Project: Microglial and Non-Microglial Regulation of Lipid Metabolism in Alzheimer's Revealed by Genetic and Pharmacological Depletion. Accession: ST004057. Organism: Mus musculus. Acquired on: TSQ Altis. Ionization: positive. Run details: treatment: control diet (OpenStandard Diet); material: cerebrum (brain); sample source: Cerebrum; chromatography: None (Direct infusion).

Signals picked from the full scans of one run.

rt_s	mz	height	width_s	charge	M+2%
44	988.6	2.1e5	16	-	-
44	572.7	2.1e5	14	-	-
44	976.1	2.0e5	7	-	-
45	934.3	4.5e5	4	1	-
45	585.4	3.9e5	26	-	-
45	675.8	2.6e5	6	-	-
45	714.2	2.2e5	8	-	-
46	621.3	5.6e5	5	-	-
46	865.4	3.2e5	274	-	-
46	824.4	2.6e5	13	1	-
46	995.4	2.4e5	262	-	-
46	945.4	2.3e5	7	-	-
46	703.9	2.2e5	15	-	-
46	924.8	2.2e5	276	-	-
46	894.9	2.1e5	280	-	-
47	865.8	5.3e5	11	1	-
47	829.5	4.2e5	9	-	-
47	515.4	3.3e5	14	-	-
47	581.5	3.2e5	16	-	-
47	699.5	3.1e5	270	-	-
47	907.4	2.8e5	27	-	-
47	897.2	2.8e5	29	-	-
47	903.3	2.6e5	10	-	-
47	924.0	2.2e5	22	-	-
47	926.5	2.2e5	263	-	-
47	982.8	2.1e5	20	-	-
47	554.4	2.0e5	19	-	-
47	537.2	1.9e5	24	-	-
48	914.1	4.5e5	12	-	-
48	668.6	3.9e5	10	-	-
48	748.2	3.9e5	279	-	-
48	881.0	2.6e5	21	-	-
48	969.5	2.5e5	7	-	-
48	684.9	1.8e5	7	-	-
49	883.8	5.1e5	255	-	-
49	998.1	3.9e5	12	1	-
49	641.7	3.2e5	5	1	-
49	997.6	2.8e5	290	-	-
49	647.8	2.5e5	12	-	-
49	853.0	2.4e5	272	-	-
49	990.2	2.3e5	16	-	-
49	665.7	1.9e5	12	-	-
50	997.1	3.7e5	271	-	-
50	886.5	2.7e5	18	-	-
50	649.6	1.9e5	8	-	-
51	911.2	4.6e5	6	-	-
51	716.2	3.2e5	6	-	-
51	910.5	2.6e5	17	-	-
51	856.1	2.2e5	12	-	-
52	721.5	3.5e5	266	-	-
52	674.9	3.2e5	17	-	-
52	942.9	3.0e5	43	-	-
52	994.3	2.4e5	266	-	-
52	938.1	2.2e5	255	-	-
52	619.0	2.0e5	20	-	-
53	969.9	4.4e5	253	-	-
53	863.9	3.3e5	278	-	-
53	872.6	2.5e5	260	-	-
53	969.0	2.5e5	254	-	-
53	988.9	2.0e5	258	-	-
54	673.7	3.2e5	12	-	-
54	925.8	2.5e5	253	-	-
54	883.3	2.3e5	255	-	-
54	933.8	2.3e5	297	-	-
54	992.2	2.1e5	11	-	-
54	885.1	2.1e5	256	-	-
54	923.4	2.1e5	255	-	-
55	876.7	2.8e5	294	-	-
55	873.6	2.6e5	272	-	-
55	874.7	2.6e5	263	-	-
55	878.6	2.4e5	305	-	-
55	668.4	2.3e5	6	-	-
55	919.1	2.3e5	274	-	-
55	980.6	2.1e5	277	-	-
55	958.3	1.9e5	253	-	-
55	976.1	1.8e5	250	-	-
56	748.7	5.7e5	269	-	-
56	778.1	4.9e5	250	-	-
56	657.6	4.7e5	251	-	-
56	909.7	3.0e5	264	-	-
56	908.4	2.7e5	266	1	-
56	972.8	2.6e5	254	1	-
56	991.8	2.5e5	272	1	-
56	905.9	2.5e5	248	1	-
56	956.5	2.4e5	262	-	-
56	864.9	2.1e5	249	-	-
56	959.9	2.0e5	253	-	-
57	675.8	3.4e5	8	-	-
57	750.1	3.4e5	248	-	-
57	969.6	3.4e5	248	1	-
57	920.7	2.8e5	263	1	-
57	615.8	2.7e5	10	-	-
57	863.1	2.5e5	23	-	-
57	932.7	2.4e5	259	-	-
57	931.0	2.4e5	262	1	-
57	922.9	2.3e5	284	-	-
57	878.3	2.2e5	251	-	-
57	982.2	2.2e5	245	1	-
57	637.1	2.2e5	265	1	-
57	979.9	1.9e5	253	-	-
57	936.2	1.8e5	251	-	-
58	559.1	4.4e5	8	-	-
58	582.7	3.9e5	10	-	-
58	854.8	3.2e5	257	-	-
58	703.0	2.5e5	5	-	-
58	975.4	2.3e5	20	-	-
58	922.5	2.2e5	264	-	-
58	978.1	2.1e5	248	-	-
58	966.5	2.1e5	263	-	-
58	664.4	1.9e5	252	-	-
59	704.5	3.4e5	253	-	-
59	567.5	3.2e5	18	-	-
59	947.5	2.5e5	255	-	-
59	880.5	2.4e5	292	-	-
59	657.2	2.4e5	254	-	-
59	708.3	2.3e5	248	-	-
59	533.5	2.2e5	15	-	-
59	867.2	2.1e5	252	-	-
59	868.2	2.1e5	250	-	-
59	869.3	2.1e5	247	-	-
59	551.6	1.9e5	6	-	-
60	912.6	3.2e5	251	-	-
60	857.3	2.8e5	253	1	-
60	637.5	2.6e5	302	-	-
60	676.9	2.5e5	259	-	-
60	950.9	2.2e5	261	-	-
60	943.0	2.2e5	256	-	-
60	896.0	2.1e5	250	-	-
60	686.4	2.0e5	258	-	-
60	937.0	2.0e5	252	-	-
60	924.3	1.8e5	252	-	-
301	673.0	3.9e5	252	-	-
301	827.3	1.8e5	249	-	-
303	685.5	2.9e5	282	-	-
303	912.2	1.9e5	249	-	-
303	616.3	1.8e5	246	-	-
304	994.8	3.0e5	294	-	-
305	779.0	2.6e5	8	-	-
305	747.9	3.8e5	255	-	-
305	912.9	2.5e5	303	-	-
306	611.4	6.4e5	3	-	-
306	613.1	4.8e5	250	-	-
306	985.5	2.7e5	5	-	-
306	674.8	2.7e5	7	-	-
307	853.6	3.9e5	279	-	-
307	929.8	2.8e5	6	-	-
307	707.4	2.7e5	274	-	-
307	984.5	1.8e5	16	-	-
308	831.7	4.8e5	280	-	-
308	949.8	2.4e5	27	-	-
308	710.2	2.1e5	8	-	-
308	877.2	1.9e5	6	-	-
309	686.6	4.6e5	3	-	-
309	917.9	2.7e5	281	-	-
309	959.6	2.6e5	29	-	-
309	690.7	2.3e5	280	-	-
309	728.0	1.9e5	5	-	-
310	702.6	2.0e5	18	-	-
310	875.7	1.9e5	265	-	-
311	893.4	2.9e5	13	1	-
311	618.5	2.5e5	290	-	-
312	937.7	3.1e5	6	1	-
313	677.7	2.9e5	12	-	-
313	707.0	2.1e5	6	-	-
313	699.6	3.4e5	12	-	-
313	827.4	2.2e5	6	-	-
313	947.8	1.9e5	32	-	-
314	891.8	1.9e5	6	-	-
314	985.4	1.8e5	5	-	-
314	634.5	1.8e5	267	-	-
314	890.4	1.8e5	15	-	-
315	683.9	2.0e5	8	-	-
317	750.6	5.4e5	316	-	-
317	910.7	2.1e5	22	-	-
317	880.9	2.0e5	6	-	-
318	997.9	2.2e5	31	-	-
318	626.4	2.0e5	8	-	-
318	895.9	2.0e5	5	-	-
318	880.1	1.8e5	10	-	-
319	748.4	4.3e5	46	-	-
319	977.8	3.1e5	5	1	-
319	728.7	3.0e5	9	-	-
319	625.5	2.6e5	319	-	-
319	872.8	2.3e5	9	-	-
319	873.4	2.2e5	19	-	-
319	905.8	1.9e5	13	-	-
319	973.2	1.8e5	17	1	-
319	904.0	1.8e5	5	-	-
320	711.0	3.5e5	6	-	-
320	882.9	3.0e5	7	-	-
320	647.2	2.8e5	3	-	-
320	877.9	2.2e5	7	-	-
320	962.0	2.1e5	16	-	-
320	634.2	2.1e5	6	-	-
320	638.0	1.8e5	8	-	-
321	659.2	5.0e5	5	-	-
321	611.0	2.2e5	18	-	-
321	954.3	1.8e5	9	-	-
321	876.3	2.3e5	10	-	-
321	965.8	2.1e5	8	-	-
321	640.7	1.9e5	19	-	-
321	863.4	1.9e5	17	-	-
321	907.7	1.9e5	12	-	-
321	965.4	1.8e5	5	-	-
322	643.1	1.9e5	6	-	-
323	936.1	2.2e5	6	1	-
324	862.1	2.9e5	8	1	-
324	850.9	2.7e5	7	-	-
324	691.2	2.1e5	6	-	-
324	972.5	1.9e5	14	-	-
325	891.7	2.3e5	51	-	-
325	626.9	1.9e5	23	-	-
325	635.7	1.8e5	5	-	-
325	747.9	3.2e5	7	-	-
325	992.0	2.5e5	6	-	-
325	703.1	1.9e5	14	-	-
326	649.5	2.4e5	37	-	-
326	686.7	2.4e5	5	-	-
327	676.0	2.3e5	13	-	-
328	612.7	2.4e5	5	-	-
329	609.5	4.3e5	3	-	-
329	983.7	3.6e5	10	-	-
329	627.6	2.5e5	4	-	-
329	634.9	2.1e5	8	-	-
329	937.2	2.1e5	4	-	-
329	991.6	1.9e5	22	-	-
329	608.4	1.8e5	17	-	-
329	648.2	1.8e5	10	-	-
330	885.8	7.1e5	5	-	-
330	675.4	4.1e5	330	-	-
330	643.1	2.5e5	10	-	-
330	864.2	2.0e5	12	-	-
330	903.4	2.0e5	21	-	-
331	898.8	3.3e5	13	-	-
331	920.5	2.2e5	19	-	-
331	945.0	2.1e5	10	-	-
332	908.7	2.4e5	21	-	-
332	970.4	1.8e5	21	-	-
333	869.7	5.2e5	6	-	-
333	959.4	1.8e5	10	1	-
333	676.8	1.8e5	14	-	-
333	892.2	1.8e5	10	-	-
333	749.4	4.7e5	30	-	-
333	917.7	3.1e5	24	-	-
333	685.8	2.7e5	8	-	-
333	827.3	2.1e5	9	-	-
333	934.2	1.9e5	22	-	-
333	969.4	1.8e5	25	-	-
334	926.7	2.3e5	24	-	-
334	875.4	2.2e5	14	-	-
334	972.8	2.0e5	42	-	-
334	664.2	2.0e5	6	-	-
335	974.5	1.8e5	14	-	-
336	967.7	2.0e5	14	-	-
336	862.1	1.9e5	12	-	-
337	872.6	2.6e5	21	-	-
337	997.9	2.4e5	13	-	-
337	867.3	1.8e5	10	-	-
337	672.8	3.2e5	16	-	-
337	895.6	2.4e5	26	-	-
337	857.1	2.1e5	8	-	-
338	746.6	5.3e5	28	-	-
338	609.4	4.4e5	10	-	-
338	689.5	3.2e5	26	-	-
338	943.6	2.5e5	34	-	-
338	829.0	2.0e5	5	-	-
338	928.2	2.0e5	10	-	-
339	671.7	2.5e5	14	-	-
339	704.2	2.5e5	6	-	-
339	687.0	2.3e5	8	-	-
339	612.5	2.2e5	36	-	-
339	861.0	2.1e5	4	-	-
339	876.1	1.8e5	3	-	-
339	931.2	1.8e5	11	-	-
340	910.2	1.8e5	28	-	-
341	712.1	1.8e5	6	-	-
341	641.2	1.8e5	6	-	-
341	976.7	2.1e5	19	-	-
341	869.2	1.8e5	16	-	-
341	638.9	1.8e5	9	-	-
342	945.6	2.1e5	7	-	-
343	724.8	3.2e5	10	-	-
343	876.7	2.7e5	22	-	-
343	875.7	2.3e5	37	-	-
343	635.9	2.2e5	8	-	-
344	870.0	2.0e5	3	-	-
344	887.1	2.0e5	8	-	-
344	991.3	1.9e5	15	-	-
345	718.7	4.0e5	12	-	-
345	873.7	2.7e5	32	-	-
345	982.0	2.6e5	4	-	-
345	677.6	2.4e5	45	-	-
345	905.6	2.0e5	5	-	-
345	903.3	2.0e5	8	1	-
345	880.0	1.9e5	10	-	-
345	650.5	1.8e5	27	-	-
345	884.0	3.0e5	34	-	-
345	923.8	2.0e5	42	-	-
345	655.7	1.9e5	7	-	-
345	959.0	1.8e5	17	-	-
346	871.6	3.3e5	52	-	-
346	967.9	2.9e5	23	1	-
346	942.2	2.6e5	13	-	-
346	877.8	2.0e5	10	-	-
346	868.2	1.9e5	6	-	-
347	931.6	3.7e5	6	-	-
347	993.8	2.0e5	31	-	-
347	941.3	1.9e5	22	-	-
348	988.7	2.6e5	14	-	-
348	898.6	2.6e5	25	-	-
348	942.8	2.4e5	40	-	-
348	986.8	2.3e5	7	-	-
348	935.9	1.9e5	23	-	-
348	917.9	1.9e5	6	-	-
349	829.6	6.4e5	26	-	-
349	619.4	2.8e5	46	-	-
349	677.0	2.1e5	10	-	-
349	945.1	2.0e5	12	-	-
349	998.8	3.4e5	10	-	-
349	685.9	2.2e5	6	-	-
350	724.0	4.9e5	5	-	-
350	707.7	2.9e5	5	-	-
350	933.7	2.8e5	26	-	-
350	866.7	2.7e5	7	-	-
350	886.3	2.4e5	10	-	-
350	940.6	2.1e5	42	-	-
350	936.5	1.9e5	40	-	-
350	984.2	1.8e5	8	-	-
351	673.3	9.7e5	7	-	-
351	895.7	3.0e5	24	-	-
351	747.9	2.8e5	16	-	-
351	970.1	2.2e5	21	-	-
351	977.6	2.0e5	12	1	-
351	947.3	1.8e5	22	-	-
352	908.1	3.2e5	7	-	-
352	626.4	2.8e5	8	-	-
352	992.1	2.1e5	12	-	-
352	720.9	2.1e5	10	-	-
353	627.4	4.0e5	10	-	-
353	872.2	2.9e5	6	-	-
353	720.6	2.3e5	29	-	-
353	987.3	2.1e5	3	-	-
353	937.9	2.0e5	33	-	-
353	878.9	1.9e5	13	-	-
353	950.9	1.8e5	9	-	-
354	639.6	3.9e5	3	-	-
354	657.4	3.3e5	10	-	-
354	750.8	4.4e5	14	-	-
354	926.7	2.4e5	34	1	-
354	980.3	1.8e5	28	-	-
355	828.7	4.6e5	42	-	-
355	867.8	3.1e5	26	-	-
355	641.4	2.9e5	23	-	-
355	860.6	2.8e5	30	-	-
355	920.8	2.8e5	18	-	-
355	866.1	2.4e5	13	-	-
355	974.3	2.2e5	10	-	-
356	911.7	5.2e5	8	-	-
356	661.4	3.1e5	5	-	-
356	711.7	2.4e5	7	-	-
356	708.8	2.3e5	7	-	-
356	939.1	2.1e5	15	-	-
356	714.8	1.9e5	12	-	-
356	906.0	1.8e5	10	-	-
356	950.0	1.8e5	27	-	-
356	874.1	1.8e5	6	-	-
357	957.7	4.3e5	9	1	-
357	883.1	2.4e5	18	-	-
357	864.8	2.3e5	17	-	-
357	730.3	2.2e5	6	-	-
357	652.2	2.0e5	8	-	-
357	954.6	1.9e5	22	-	-
358	949.7	3.2e5	21	-	-
358	876.2	2.1e5	9	-	-
358	952.8	2.0e5	32	-	-
358	990.3	1.9e5	6	-	-
358	675.5	3.8e5	17	1	-
358	987.7	3.4e5	7	-	-
358	826.8	3.4e5	10	-	-
358	699.5	2.6e5	24	-	-
358	858.3	2.6e5	7	1	-
358	909.8	2.1e5	11	-	-
358	896.2	1.8e5	17	-	-
358	662.3	1.8e5	6	-	-
359	828.0	3.2e5	14	-	-
359	676.4	3.1e5	8	-	-
359	884.7	3.0e5	26	-	-
359	826.3	2.8e5	7	-	-
359	878.5	2.5e5	11	-	-
359	892.4	2.4e5	22	-	-
359	657.0	2.2e5	16	-	-
359	641.7	2.1e5	8	-	-
360	826.6	4.8e5	18	-	-
360	996.9	3.5e5	2	1	-
360	913.0	3.2e5	11	-	-
360	921.7	2.2e5	21	-	-
360	745.1	2.0e5	6	-	-
360	932.8	1.8e5	18	-	-
361	949.3	2.5e5	19	-	-
361	927.8	2.2e5	43	-	-
